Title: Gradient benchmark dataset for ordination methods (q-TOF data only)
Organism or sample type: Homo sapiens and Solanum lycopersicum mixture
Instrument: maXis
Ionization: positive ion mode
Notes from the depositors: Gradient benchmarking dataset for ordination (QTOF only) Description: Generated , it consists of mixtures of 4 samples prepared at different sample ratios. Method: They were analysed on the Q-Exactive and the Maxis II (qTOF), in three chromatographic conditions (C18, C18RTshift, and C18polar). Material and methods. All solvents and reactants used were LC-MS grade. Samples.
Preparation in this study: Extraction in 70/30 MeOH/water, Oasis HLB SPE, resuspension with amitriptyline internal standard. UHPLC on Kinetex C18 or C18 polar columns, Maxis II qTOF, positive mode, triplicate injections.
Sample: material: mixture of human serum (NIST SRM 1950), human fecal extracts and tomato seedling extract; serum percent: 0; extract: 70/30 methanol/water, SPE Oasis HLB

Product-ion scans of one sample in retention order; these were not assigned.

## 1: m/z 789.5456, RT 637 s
184.0723 29
395.2545 11
397.2700 6
407.3114 18
408.3147 5
415.2760 6
771.5522 6
787.5488 100

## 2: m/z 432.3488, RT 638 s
123.0765 4
136.0375 5
150.0673 30
151.0740 100
152.0776 7
177.0883 8
191.1049 39
192.1101 7
205.1176 6
414.3467 44
415.3497 14
416.3553 4

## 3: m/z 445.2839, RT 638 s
79.0539 6
95.0835 7
109.0958 11
121.1007 8
122.1103 7
123.0800 8
131.0843 7
137.0954 8
145.0973 7
149.0999 20
161.1342 8
164.0826 7
165.0908 100
166.0951 11
167.1053 6
173.1317 10
177.0852 8
179.1047 13
189.0915 6
203.1075 9
205.1207 9
217.1274 8
285.2577 14
303.2670 15
304.2782 7
357.2660 8
385.2731 40
386.2674 7

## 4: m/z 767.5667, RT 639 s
184.0715 9
201.1617 4
215.1781 5
309.2563 10
337.2486 7
338.2541 4
339.2671 5
355.2622 32
356.2666 11
357.2780 100
358.2795 22
359.2814 5
373.2746 8
729.5444 7
730.5480 5

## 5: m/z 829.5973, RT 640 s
184.0719 14
205.0840 5
253.0953 5
280.1954 5
305.9861 7
339.3065 5
385.2640 11
403.2803 6
406.3343 5
407.3179 12
409.1758 5
445.2922 100
446.2973 24
446.3697 5
447.2960 6
457.2058 6
672.4802 4
771.4900 4
826.5103 5
829.5851 4

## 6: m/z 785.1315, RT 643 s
184.0723 100
185.0784 6
524.5034 10
525.5055 5

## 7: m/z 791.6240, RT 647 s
184.0750 20
185.0718 9
407.3106 100
408.2573 5
408.3157 25
409.3169 5
549.3625 4
788.5516 5
789.5671 7

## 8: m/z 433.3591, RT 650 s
151.0744 100
152.0779 12
191.1060 16
205.1212 6

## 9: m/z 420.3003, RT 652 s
92.0494 5
108.0433 16
110.0548 6
113.0938 5
136.0391 100
138.0516 8
151.0760 6
167.0002 4
181.0798 8
184.9631 4
209.1502 4
220.0956 8
234.1117 5
248.1291 5
268.2779 5
307.1678 5
376.3198 8
402.2970 16
420.3058 48

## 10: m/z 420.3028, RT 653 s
108.0430 16
110.0582 9
136.0380 100
137.0406 8
154.0484 13
164.0321 4
376.3185 4
402.2986 17
403.3051 4

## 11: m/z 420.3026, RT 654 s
108.0430 13
110.0583 7
136.0378 100
137.0411 7
138.0520 5
154.0491 9
402.2985 15

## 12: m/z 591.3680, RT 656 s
95.0825 4
142.9372 35
165.0880 4
181.0292 5
204.0490 38
206.0630 100
207.0674 13
218.0676 12
250.0526 4
307.0744 41
308.0720 15
309.0704 10
321.2379 5
470.3425 82
471.3452 34
472.3470 6
573.3438 5
573.3814 5
574.3821 4

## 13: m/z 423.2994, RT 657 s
95.0864 5
108.0437 30
109.0506 5
109.1014 5
110.0567 9
133.0914 4
136.0380 100
137.0229 5
137.0405 27
138.0372 4
138.0532 4
161.1333 5
164.0396 10
175.1443 7
206.0836 5
220.1358 5
221.0867 5
304.1872 4
377.3194 5
402.3023 8
404.3002 5
420.3103 25
421.3111 15

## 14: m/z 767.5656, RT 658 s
147.1166 4
184.0728 20
221.1527 6
339.2649 5
357.2786 100
358.2821 28

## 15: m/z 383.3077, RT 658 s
95.0255 5
95.0472 46
95.0804 5
105.0686 7
113.0585 100
114.0640 10
123.0408 7
133.1031 6
162.1317 5
194.0596 4
305.2830 25
306.2776 4
323.2977 11
381.3275 5

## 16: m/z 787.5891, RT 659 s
125.0204 7
184.0720 71
405.2958 100
406.3008 27

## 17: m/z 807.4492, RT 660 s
180.1015 18
184.0727 100
185.0754 8
186.0746 5
285.1220 5
301.1537 44
302.1531 5
405.2952 32
406.2985 10
407.2981 6
423.3067 31
424.3123 8
461.1932 5
462.2083 5
501.3025 8
666.3973 11

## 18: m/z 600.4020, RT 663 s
119.0815 14
133.1000 15
135.0756 10
145.1006 16
151.0761 14
163.1088 10
165.0920 67
173.1322 13
181.1198 22
183.1136 10
185.1298 17
187.1477 13
197.1348 14
203.1431 28
204.1477 14
207.1381 13
211.1485 13
221.1537 100
222.1537 12
234.1572 13
247.1700 23
299.2032 15
325.2096 10
340.2373 23
341.2391 11
352.2318 11
427.2870 12
440.2881 13

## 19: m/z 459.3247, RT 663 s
123.0422 4
144.0778 19
222.0910 5
223.0866 6
224.0933 100
225.1030 10
237.1044 9
347.1469 5
403.2047 5
431.3331 6
432.3401 5

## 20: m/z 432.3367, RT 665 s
103.0513 8
120.0793 100
121.0811 8
149.0578 6
151.0750 18
166.0436 4
166.0846 40
167.0883 4

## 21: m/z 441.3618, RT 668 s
95.0850 72
107.0836 45
109.0606 31
109.0849 35
111.1146 30
123.1136 38
131.0820 31
135.1116 100
137.0555 54
147.1178 34
149.0886 46
161.1290 61
173.1292 36
175.1094 40
175.1451 55
177.1636 44
187.1475 33
189.1590 62
191.1412 47
205.1237 34
213.1511 32
233.1861 35
235.1676 54
236.1708 33
269.2413 38
287.2346 83
392.2857 32
423.3617 30

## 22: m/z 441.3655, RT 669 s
95.0825 18
105.0683 19
107.0826 18
109.0986 36
119.0832 37
123.0791 18
123.1163 20
133.1001 25
135.1146 46
147.1127 20
149.0965 60
149.1336 40
159.1160 24
173.1308 19
175.1490 48
177.1617 22
187.1514 41
189.1632 48
205.1611 25
205.1955 39
215.1805 24
233.1893 44
235.1699 82
241.1917 21
283.2433 29
287.2362 100
288.2393 32
423.3492 18

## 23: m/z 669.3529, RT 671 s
286.0269 27
287.0280 5
306.2779 100
307.2816 18
318.0526 16
319.0598 4
364.0965 11
496.4733 7
622.0444 6

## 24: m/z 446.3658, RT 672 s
149.0948 6
163.1108 5
164.0826 24
165.0896 100
166.0943 8
177.0896 9
191.1066 6
203.1040 9
205.1206 20
428.3641 34
429.3657 10

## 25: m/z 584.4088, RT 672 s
107.0816 20
109.0995 40
119.0852 27
121.0979 17
135.0790 16
143.0847 22
145.1001 35
151.0744 16
159.1156 23
165.0892 25
173.1309 19
175.1456 17
183.1144 20
185.1329 17
187.1456 16
189.1617 15
195.1181 16
197.1314 27
203.1435 19
209.1317 25
211.1456 22
221.1522 31
223.1502 39
299.1393 100
301.1590 21
352.2351 19
505.3548 16
558.0217 27

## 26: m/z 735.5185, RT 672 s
149.0958 4
151.0754 7
164.9152 4
165.0910 5
184.0748 47
185.0778 8
321.2640 4
413.3393 4
414.2937 6
468.3639 8
592.4355 100
593.4395 39
594.4406 15
595.4514 4
610.4437 62
611.3893 5
611.4529 38
612.4502 6
717.5182 50
718.4677 5
718.5227 44
719.5264 11
732.6019 5

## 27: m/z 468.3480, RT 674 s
165.0941 12
186.0632 100
187.0714 14
193.0805 13
204.0740 24
212.2400 9
277.1492 10
305.2813 58
337.1555 9
391.2051 9
413.8165 14

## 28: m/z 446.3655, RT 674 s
137.0941 5
149.0944 4
164.0818 31
165.0900 100
166.0936 13
177.0904 7
191.1058 8
203.1053 6
205.1213 17
428.3628 35
429.3669 11

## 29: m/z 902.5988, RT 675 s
321.2583 4
339.2678 13
340.2730 4
357.2791 8
492.3105 100
493.3131 32
494.3170 6
848.5855 4

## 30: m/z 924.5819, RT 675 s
153.0387 13
184.0725 18
324.1200 16
353.6771 13
415.2784 29
468.3623 68
469.3616 35
532.3076 88
533.3157 16
921.5569 15
922.0108 100
922.9927 17
923.0293 19

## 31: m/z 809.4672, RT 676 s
180.1015 42
184.0724 100
185.0696 6
297.1256 4
303.1708 33
304.1714 7
397.3081 6
462.2008 7
501.3043 6
586.2753 9
587.2811 4
666.3922 7
667.3963 5
791.4798 5

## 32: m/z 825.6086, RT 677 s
357.2788 13
358.2855 6
397.3084 100
398.3118 25

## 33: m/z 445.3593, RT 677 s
149.0965 8
163.1087 4
164.0820 19
165.0899 100
166.0954 7
175.1131 4
177.0902 6
189.0899 7
191.1060 9
203.1055 10
205.1223 16
219.1393 5
231.1388 6
428.3635 18
429.3655 6

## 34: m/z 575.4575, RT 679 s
93.0657 14
95.0829 20
105.0696 13
109.0988 20
113.0936 13
119.0847 22
121.0997 18
123.1117 13
125.0965 15
133.0981 17
135.1171 20
137.1307 16
145.0994 15
147.1151 32
149.1313 19
151.1110 22
161.1310 22
165.1249 29
175.1503 24
177.1242 27
179.1391 13
193.1243 15
263.2300 21
277.2135 100
278.2166 32
295.2278 46
296.2278 15
439.3661 14

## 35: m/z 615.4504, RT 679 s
155.0893 2
185.1306 3
203.1796 3
215.1093 3
259.2452 2
264.1164 2
317.2071 4
318.2148 2
319.2198 3
335.2200 32
336.2202 5
337.2339 4
339.2496 4
437.3722 2
597.4513 3
613.3990 3
613.4429 6
615.4595 100

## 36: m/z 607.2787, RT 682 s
123.0431 13
125.0213 10
149.1338 14
191.1484 11
201.1323 11
215.1798 12
277.2069 15
285.1320 11
314.0938 11
342.1670 10
359.2473 16
361.2816 10
459.2096 11
460.2209 20
461.2331 10
473.2180 10
493.2500 13
505.2207 23
519.2850 11
547.2006 13
547.2668 100
548.2714 49
605.4022 20
605.4420 24

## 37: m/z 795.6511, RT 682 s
184.0724 29
299.2565 12
336.2247 5
362.2991 5
385.3061 9
398.3287 5
409.3282 100
410.2826 6
410.3317 29
411.3350 4
538.5219 15
539.5099 5
793.5660 9

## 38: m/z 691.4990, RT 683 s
95.0806 8
123.0742 7
137.1359 8
197.0725 8
229.1530 8
269.1321 10
281.1312 7
301.0556 6
321.1264 6
330.2520 6
339.2887 7
341.2428 7
353.2298 46
353.2704 6
354.2317 6
355.2576 12
359.2397 12
360.2534 7
395.2602 9
396.2812 7
409.2568 100
410.2539 26
411.2624 9
591.2915 7
653.4626 6
688.4280 6
689.4528 14
689.4984 39

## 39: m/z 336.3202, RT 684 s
83.0838 3
94.0659 2
95.0478 3
97.1028 3
98.0584 12
111.1139 4
112.0743 3
113.0696 2
124.0722 2
126.0887 3
140.1071 12
151.1095 3
154.1226 5
168.1362 5
191.1826 2
196.1696 5
224.1899 2
280.2630 13
334.3212 3
336.3252 100

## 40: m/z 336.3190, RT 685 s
79.0530 11
81.0259 10
81.0682 10
83.0463 10
95.0850 49
98.0592 65
105.0693 10
109.0601 26
109.1003 41
112.0751 21
113.0782 16
119.0850 12
123.1188 14
126.0891 21
140.1049 21
141.1104 10
151.1072 14
154.1187 47
168.1353 24
182.1532 38
196.1671 29
212.2339 22
224.1968 15
262.2566 17
266.2417 10
268.3043 10
280.2633 100
281.2673 21

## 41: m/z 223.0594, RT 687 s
133.0090 5
151.0224 9
169.0333 24
171.0103 11
171.0312 4
172.0136 4
178.9971 5
189.0204 5
191.0004 84
191.9991 18
192.9961 10
196.9734 10
206.9946 4
207.0311 84
208.0328 16
209.0111 100
210.0126 26
210.9984 5
214.9859 10
217.0040 4

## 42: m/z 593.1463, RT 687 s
149.0417 17
167.0538 34
168.0582 7
221.0828 15
225.0406 8
239.0949 72
240.0963 11
241.0932 5
266.9996 29
267.9998 8
281.0481 12
285.0095 100
286.0093 23
287.0107 10
299.0599 58
300.0653 7
301.0617 8
303.0177 14
304.0241 6
344.9752 13
355.0688 71
356.0717 31
357.0674 10
400.9785 6
415.0319 5
418.9939 28
419.9947 12
420.9920 6

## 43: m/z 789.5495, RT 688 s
184.0727 100
185.0745 12
357.2761 20
358.2847 13
397.2733 50
398.2782 12
415.2817 84
416.2806 16
433.2916 8
489.3169 7
787.5445 7

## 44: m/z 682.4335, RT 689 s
95.0825 29
109.1002 28
119.0851 17
133.1005 33
138.0547 50
147.1152 15
159.1156 13
161.1308 12
163.1445 12
175.1508 17
187.1470 33
189.1635 45
191.1762 14
201.1625 34
203.1789 100
213.1628 16
215.1807 22
217.1923 22
227.1766 16
267.2118 18
329.2840 18
405.3510 71
406.3511 14
423.3599 37
527.3877 48
528.3904 22
538.5183 35
539.5310 14

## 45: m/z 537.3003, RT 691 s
99.0456 35
241.2368 37
256.2670 100
282.2837 65
283.2675 51
284.2958 81
299.3080 40
311.2928 79
363.1673 42
435.2450 32
535.2681 47

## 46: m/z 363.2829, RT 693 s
93.0666 5
109.0639 9
123.0804 15
135.0790 5
179.1099 5
179.1422 100
180.1445 6
363.2804 11

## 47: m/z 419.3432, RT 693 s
121.0600 7
136.0389 4
137.0591 60
138.0655 5
149.0955 5
150.0661 23
151.0738 9
163.0761 14
175.0764 13
177.0896 100
178.0960 17
191.1050 23

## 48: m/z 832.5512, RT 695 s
184.0729 8
262.2516 31
280.2629 19
313.2725 100
314.2779 16
360.2256 15
404.3206 8
422.3248 20
423.3332 7
434.2636 6
654.4808 10
655.4879 6
672.4960 26
673.4966 9

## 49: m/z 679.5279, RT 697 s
95.0835 8
142.9341 5
217.0877 4
297.1749 4
312.2877 10
326.3028 15
520.5077 9
521.5157 5
522.5200 4
538.5147 100
539.5225 35
677.4114 4
679.5182 4

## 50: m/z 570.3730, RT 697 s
182.0481 100
183.0526 5
194.0488 23
196.0618 21
197.0721 5
250.1109 40
251.1172 5
283.2580 5
284.2958 6
311.2971 9
312.3231 4
502.3178 19
503.3208 11
504.3269 5
514.3178 22
515.3217 7
568.5616 7

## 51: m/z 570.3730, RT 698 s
182.0175 4
182.0491 100
183.0464 12
194.0487 28
196.0645 32
250.1121 44
251.1149 6
284.2966 6
502.3180 21
503.3189 8
514.3209 24
515.3214 11
